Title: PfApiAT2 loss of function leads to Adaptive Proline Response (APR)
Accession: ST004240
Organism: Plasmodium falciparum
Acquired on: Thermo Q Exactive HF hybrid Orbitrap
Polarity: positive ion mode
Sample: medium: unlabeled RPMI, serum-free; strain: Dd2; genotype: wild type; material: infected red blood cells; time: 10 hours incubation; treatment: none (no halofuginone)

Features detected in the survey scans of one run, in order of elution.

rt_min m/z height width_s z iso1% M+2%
8.26 124.082 3.2e5 3 - - -
8.27 203.139 2.0e6 3 1 11 -
8.27 247.149 4.7e5 5 - - -
8.27 186.215 3.2e5 7 - - -
8.28 206.140 1.7e6 9 - - -
8.28 385.128 1.2e6 5 1 18 -
8.28 165.113 7.1e5 11 - - -
8.28 192.123 4.7e5 3 - - -
8.28 75.100 7.3e5 10 - - -
8.29 123.081 4.1e5 2 - - -
8.29 186.230 3.6e5 17 - - -
8.29 214.100 3.3e5 5 - - -
8.30 125.084 4.8e5 9 - - -
8.30 83.060 3.7e5 5 - - -
8.30 248.163 3.6e6 10 - - -
8.30 102.128 1.7e6 5 - - -
8.31 186.112 5.6e5 4 - - -
8.31 234.108 3.9e5 3 - - -
8.31 315.017 3.6e5 2 - - -
8.31 210.093 7.5e5 3 - - -
8.31 249.166 5.0e5 9 - - -
8.31 403.182 3.6e5 4 - - -
8.31 263.019 3.2e5 3 - - -
8.33 335.313 1.3e6 20 1 15 -
8.33 231.071 1.1e6 3 1 8 -
8.33 188.105 1.1e6 4 - - -
8.33 247.045 7.3e5 3 - - -
8.33 123.081 4.8e5 2 - - -
8.33 247.149 4.5e5 3 - - -
8.33 425.206 3.5e5 2 - - -
8.33 395.189 3.1e5 2 - - -
8.33 439.153 6.2e5 2 - - -
8.33 455.127 4.4e5 2 - - -
8.33 417.172 3.5e5 2 - - -
8.34 118.065 9.3e5 23 - - -
8.34 118.123 3.9e5 6 - - -
8.34 214.100 3.5e5 6 - - -
8.35 247.156 8.0e5 2 - - -
8.36 268.051 9.9e5 2 - - -
8.36 190.107 5.9e5 4 - - -
8.36 306.129 4.3e5 6 - - -
8.36 214.081 3.9e5 2 - - -
8.36 230.095 3.7e5 3 - - -
8.36 186.215 3.2e5 2 - - -
8.37 104.102 2.4e6 4 - - -
8.37 103.987 4.8e5 2 - - -
8.39 324.058 7.4e5 8 - - -
8.39 186.213 3.8e5 5 - - -
8.39 145.954 2.8e5 1 - - -
8.39 293.206 3.9e5 2 - - -
8.39 244.186 4.1e5 4 - - -
8.42 243.183 3.4e6 4 - - -
8.42 245.180 1.2e6 4 1 15 -
8.43 207.207 9.5e5 3 - - -
8.43 423.317 1.1e6 3 - - -
8.43 218.121 1.1e6 4 - - -
8.43 471.292 3.3e5 3 - - -
8.44 302.134 2.1e6 3 1 17 -
8.44 141.958 3.7e5 5 - - -
8.44 106.107 3.2e5 5 - - -
8.44 104.112 2.6e6 3 - - -
8.44 239.100 4.2e5 3 - - -
8.44 329.181 3.7e5 3 - - -
8.44 90.055 3.1e5 4 - - -
8.44 133.074 2.8e5 3 - - -
8.46 170.032 2.7e6 4 1 9 10
8.46 218.138 1.1e6 4 - - -
8.46 154.058 7.7e5 3 - - -
8.46 136.048 5.9e5 4 - - -
8.46 318.165 4.0e5 3 - - -
8.46 324.116 2.7e5 3 - - -
8.46 152.022 3.6e5 3 - - -
8.47 343.197 8.9e5 4 1 17 -
8.47 214.098 3.0e5 12 - - -
8.49 156.029 3.3e5 2 - - -
8.51 253.121 1.4e6 3 1 11 5
8.51 144.982 9.1e5 51 - - -
8.51 291.077 6.7e5 3 - - -
8.51 275.103 3.1e5 3 - - -
8.51 235.030 3.0e5 5 - - -
8.51 83.060 3.7e5 5 - - -
8.51 118.086 8.5e5 3 - - -
8.51 156.029 4.5e5 2 - - -
8.52 173.056 9.2e5 5 1 7 -
8.52 213.048 8.5e5 5 - - -
8.53 102.128 1.8e6 13 - - -
8.53 170.092 3.7e5 5 - - -
8.54 146.165 6.6e5 4 - - -
8.54 186.213 4.4e5 6 - - -
8.55 219.145 6.1e5 3 1 10 -
8.55 198.053 5.9e5 4 - - -
8.56 102.128 1.9e6 4 - - -
8.57 216.063 1.4e6 3 1 7 -
8.57 118.086 1.1e6 3 1 8 -
8.57 238.045 3.9e5 3 - - -
8.59 203.102 1.4e6 4 1 7 -
8.59 123.081 7.2e5 13 - - -
8.60 83.060 3.8e5 6 - - -
8.61 173.092 3.2e6 3 1 8 -
8.61 163.123 6.1e5 4 - - -
